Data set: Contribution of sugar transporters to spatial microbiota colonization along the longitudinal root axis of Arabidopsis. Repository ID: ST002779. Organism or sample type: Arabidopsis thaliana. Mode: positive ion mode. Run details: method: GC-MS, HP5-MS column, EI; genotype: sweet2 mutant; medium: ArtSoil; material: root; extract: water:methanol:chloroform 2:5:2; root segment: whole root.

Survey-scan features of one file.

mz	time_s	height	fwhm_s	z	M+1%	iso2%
192.0	811	2.0e3	2	-	-	-
315.1	812	1.3e4	1	1	30	-
256.0	812	5.1e3	2	-	-	-
341.1	812	4.2e3	2	1	36	27
328.1	812	3.7e3	2	-	-	-
373.1	812	3.0e3	1	1	35	28
241.0	812	2.5e3	4	-	-	-
285.0	812	2.4e3	2	-	-	-
314.0	812	2.3e3	2	-	-	-
101.0	812	1.1e4	4	-	-	-
445.2	812	8.7e3	2	1	38	21
370.1	812	8.1e3	1	1	33	21
211.0	812	6.8e3	3	-	-	-
387.1	812	5.3e3	2	1	36	-
225.0	812	2.6e3	1	-	-	-
389.1	812	2.1e3	1	1	38	18
87.0	813	2.5e3	5	-	-	-
116.0	814	1.6e4	2	-	-	-
115.0	814	1.5e4	2	-	-	-
130.1	814	1.5e4	2	-	-	-
142.0	814	1.4e4	2	-	-	-
188.1	814	1.2e4	2	-	-	-
132.0	814	1.2e4	2	-	-	-
228.1	814	1.0e4	2	-	-	-
83.0	814	8.9e3	2	-	-	-
113.0	814	7.4e3	2	-	-	-
84.0	814	7.2e3	2	-	-	-
173.1	814	7.1e3	2	-	-	-
172.0	814	6.1e3	2	-	-	-
202.1	814	4.2e3	2	-	-	-
174.0	814	3.6e3	2	-	-	-
86.0	814	3.6e3	2	-	-	-
98.0	814	3.5e3	2	-	-	-
85.0	814	3.4e3	3	-	-	-
118.0	814	3.2e3	2	-	-	-
89.0	814	3.0e3	5	-	-	-
153.1	814	3.0e3	2	-	-	-
183.0	814	3.0e3	2	-	-	-
190.0	814	2.7e3	2	-	-	-
214.0	814	2.7e3	2	-	-	-
